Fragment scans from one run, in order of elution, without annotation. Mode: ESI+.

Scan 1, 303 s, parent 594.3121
ProductMz | Relative intensity
46.069 | 76
155.065 | 44
291.143 | 80
295.209 | 20
323.082 | 42
356.070 | 100

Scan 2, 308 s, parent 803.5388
ProductMz | Relative intensity
120.082 | 3
215.137 | 3
233.160 | 2
314.212 | 4
318.180 | 2
344.188 | 13
362.208 | 2
447.297 | 3
457.279 | 19
461.264 | 5
475.308 | 12
526.383 | 8
542.325 | 10
546.352 | 6
556.354 | 8
574.351 | 26
655.430 | 3
673.429 | 21
768.484 | 2
786.505 | 37
786.529 | 8
803.538 | 100

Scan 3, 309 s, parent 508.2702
ProductMz | Relative intensity
130.065 | 42
187.115 | 29
199.110 | 15
237.092 | 16
303.173 | 37
315.188 | 19
359.173 | 53
413.179 | 100
415.199 | 21
417.156 | 43
427.218 | 33
429.142 | 29
429.211 | 22
429.243 | 22
431.178 | 29
437.259 | 29
445.236 | 89
472.263 | 23
473.216 | 31
473.238 | 38
473.263 | 11
491.227 | 23

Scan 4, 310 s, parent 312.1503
ProductMz | Relative intensity
67.058 | 14
81.070 | 18
89.057 | 13
95.085 | 12
107.083 | 9
109.099 | 11
119.083 | 13
121.099 | 9
125.096 | 7
131.087 | 7
133.097 | 16
135.116 | 7
145.099 | 13
149.095 | 7
159.111 | 18
208.092 | 6
210.114 | 12
241.194 | 7
264.132 | 27
266.141 | 100
277.216 | 12
277.241 | 8

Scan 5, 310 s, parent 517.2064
ProductMz | Relative intensity
95.088 | 22
119.082 | 29
130.066 | 79
167.069 | 17
173.128 | 47
177.057 | 84
181.053 | 42
185.073 | 18
205.089 | 71
207.065 | 100
208.070 | 26
233.085 | 48
239.091 | 21
301.144 | 39
309.133 | 32
383.102 | 18
383.123 | 35
415.133 | 82
481.224 | 30
499.282 | 70
499.319 | 60
517.201 | 41

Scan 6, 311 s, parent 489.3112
ProductMz | Relative intensity
107.083 | 7
109.092 | 14
117.055 | 7
119.090 | 7
130.066 | 100
131.052 | 15
131.086 | 7
132.080 | 45
159.090 | 12
173.093 | 6
185.076 | 13
262.173 | 40
330.202 | 71
338.081 | 42
369.195 | 19
443.230 | 34
453.256 | 69
471.264 | 35
471.295 | 7
471.308 | 21
471.342 | 21
489.304 | 40

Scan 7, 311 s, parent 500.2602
ProductMz | Relative intensity
46.067 | 5
81.067 | 26
121.107 | 16
130.063 | 100
171.149 | 29
176.071 | 48
179.078 | 49
232.125 | 33
446.226 | 31
464.244 | 55
470.233 | 16
482.168 | 16
482.184 | 32
500.266 | 49

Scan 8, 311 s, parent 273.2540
ProductMz | Relative intensity
46.068 | 100
79.056 | 28
81.070 | 28
91.056 | 33
95.084 | 38
97.103 | 15
175.146 | 41
211.172 | 11

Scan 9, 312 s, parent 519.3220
ProductMz | Relative intensity
119.086 | 6
130.070 | 26
144.084 | 18
185.070 | 14
225.165 | 8
233.155 | 8
279.214 | 17
281.042 | 8
281.055 | 25
373.192 | 29
399.208 | 10
465.266 | 11
483.291 | 100
483.309 | 33
501.313 | 79

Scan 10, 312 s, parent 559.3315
ProductMz | Relative intensity
72.081 | 16
86.097 | 6
332.208 | 89
550.826 | 14
559.339 | 100

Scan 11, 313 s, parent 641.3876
ProductMz | Relative intensity
86.094 | 7
112.109 | 5
157.136 | 8
170.123 | 6
197.127 | 12
203.101 | 5
326.164 | 24
336.237 | 12
338.215 | 27
370.176 | 13
381.247 | 13
409.231 | 10
409.266 | 10
415.228 | 34
492.291 | 7
510.279 | 35
605.373 | 20
623.371 | 82
641.384 | 100

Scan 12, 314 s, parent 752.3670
ProductMz | Relative intensity
69.035 | 9
155.068 | 5
259.117 | 3
345.162 | 3
431.182 | 4
558.178 | 9
729.307 | 10
752.367 | 100

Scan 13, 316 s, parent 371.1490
ProductMz | Relative intensity
73.048 | 50
107.087 | 6
111.042 | 10
116.062 | 5
147.064 | 7
149.044 | 6
205.051 | 11
207.027 | 8
222.933 | 11
233.121 | 16
250.968 | 39
261.113 | 51
265.024 | 21
266.999 | 100
281.051 | 14
284.068 | 7
285.078 | 12
297.064 | 30
311.098 | 10
353.134 | 79
355.075 | 39
371.154 | 62

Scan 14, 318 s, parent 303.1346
ProductMz | Relative intensity
65.037 | 4
77.037 | 9
92.026 | 10
92.050 | 6
93.058 | 9
107.010 | 11
107.050 | 24
109.050 | 6
109.064 | 11
110.057 | 6
122.034 | 8
122.038 | 12
125.055 | 5
135.034 | 3
136.038 | 10
137.059 | 3
138.053 | 9
150.053 | 50
151.062 | 14
152.065 | 5
288.111 | 5
303.133 | 100

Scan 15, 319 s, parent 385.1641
ProductMz | Relative intensity
69.073 | 6
74.096 | 9
117.069 | 13
119.085 | 5
128.068 | 13
137.060 | 14
151.079 | 21
161.092 | 15
167.072 | 56
179.069 | 8
189.083 | 12
207.065 | 12
213.094 | 13
218.095 | 62
231.080 | 13
231.097 | 35
245.083 | 25
273.147 | 10
273.166 | 14
316.095 | 100
329.059 | 5
385.170 | 99

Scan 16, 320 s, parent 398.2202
ProductMz | Relative intensity
165.058 | 5
179.081 | 4
182.090 | 13
206.069 | 5
236.100 | 6
248.131 | 12
278.096 | 4
314.175 | 6
316.188 | 10
316.204 | 4
332.188 | 15
334.208 | 100
334.237 | 4
352.216 | 9
380.223 | 5
398.225 | 33

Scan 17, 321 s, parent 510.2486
ProductMz | Relative intensity
107.046 | 29
133.100 | 4
145.063 | 44
163.075 | 100
181.090 | 5
193.083 | 36
251.109 | 11
327.094 | 19
343.156 | 13

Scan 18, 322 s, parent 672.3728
ProductMz | Relative intensity
160.111 | 64
202.121 | 25
209.094 | 13
212.101 | 17
227.107 | 18
230.120 | 57
323.195 | 16
368.192 | 12
375.189 | 23
398.219 | 18
498.245 | 20
516.284 | 15
534.301 | 21
564.287 | 37
564.309 | 22
600.337 | 32
618.323 | 15
618.351 | 71
636.342 | 64
654.348 | 100
654.383 | 45
672.376 | 62

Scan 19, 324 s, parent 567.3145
ProductMz | Relative intensity
177.054 | 25
181.103 | 11
302.190 | 14
375.127 | 100
376.258 | 11
395.179 | 16
441.132 | 46
441.144 | 6
486.290 | 12
517.140 | 19
549.173 | 6

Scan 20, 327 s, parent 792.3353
ProductMz | Relative intensity
105.071 | 44
106.074 | 16
121.065 | 15
122.068 | 4
147.065 | 6
267.123 | 13
268.126 | 12
286.097 | 6
346.125 | 7
387.180 | 72
388.184 | 100
389.187 | 67
404.207 | 17
405.210 | 27
406.154 | 8
406.214 | 18

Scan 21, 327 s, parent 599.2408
ProductMz | Relative intensity
105.070 | 53
124.990 | 6
144.030 | 12
166.039 | 40
185.010 | 15
204.054 | 5
213.074 | 7
213.111 | 5
226.068 | 52
245.044 | 16
257.034 | 10
286.098 | 100
305.068 | 17
346.127 | 83
377.090 | 23
406.152 | 97
406.653 | 29
425.132 | 42
497.128 | 5
497.166 | 6
498.161 | 6
599.237 | 6

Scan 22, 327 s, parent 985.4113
ProductMz | Relative intensity
105.071 | 4
286.096 | 26
346.127 | 36
406.155 | 100
406.654 | 25
599.240 | 50
599.298 | 9
599.741 | 34
792.809 | 6
815.356 | 5

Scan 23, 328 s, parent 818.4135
ProductMz | Relative intensity
105.073 | 21
267.131 | 5
387.183 | 57
398.254 | 13
415.170 | 7
431.233 | 4
432.238 | 100
432.273 | 4

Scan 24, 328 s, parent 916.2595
ProductMz | Relative intensity
105.068 | 7
260.019 | 14
320.030 | 8
380.059 | 8
387.172 | 21
409.175 | 46
410.032 | 13
410.156 | 40
440.092 | 46
500.108 | 34
530.209 | 10
544.166 | 5
662.174 | 17
706.198 | 12
706.222 | 6
826.230 | 12
826.252 | 100

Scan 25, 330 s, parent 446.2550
ProductMz | Relative intensity
60.083 | 96
93.070 | 7
103.058 | 8
105.071 | 100
119.051 | 4
121.066 | 33
129.058 | 4
211.112 | 7
267.119 | 17
387.178 | 61

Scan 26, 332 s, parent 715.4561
ProductMz | Relative intensity
91.053 | 6
105.072 | 19
121.070 | 5
139.109 | 8
159.116 | 6
202.143 | 24
259.202 | 7
277.214 | 18
294.249 | 57
312.253 | 100
387.179 | 96
387.205 | 9
469.223 | 14
578.215 | 5

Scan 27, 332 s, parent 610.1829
ProductMz | Relative intensity
73.046 | 7
136.075 | 14
137.061 | 10
193.077 | 8
221.079 | 4
221.085 | 22
221.098 | 8
266.997 | 44
281.049 | 43
355.067 | 100
355.098 | 21
400.976 | 33
474.153 | 6
489.043 | 6

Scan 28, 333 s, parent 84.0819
ProductMz | Relative intensity
41.043 | 24
42.038 | 100
43.058 | 20
53.004 | 5
57.937 | 6

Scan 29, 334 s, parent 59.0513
ProductMz | Relative intensity
41.041 | 8
42.012 | 10
43.021 | 100
44.028 | 6
59.048 | 6

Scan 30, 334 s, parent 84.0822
ProductMz | Relative intensity
41.042 | 29
42.036 | 100
43.057 | 13
57.935 | 4
68.049 | 6

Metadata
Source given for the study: unidentified soil organisms
Mass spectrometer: TripleTOF 5600
Run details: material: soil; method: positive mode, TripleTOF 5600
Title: Nitrogen deposition soil samples
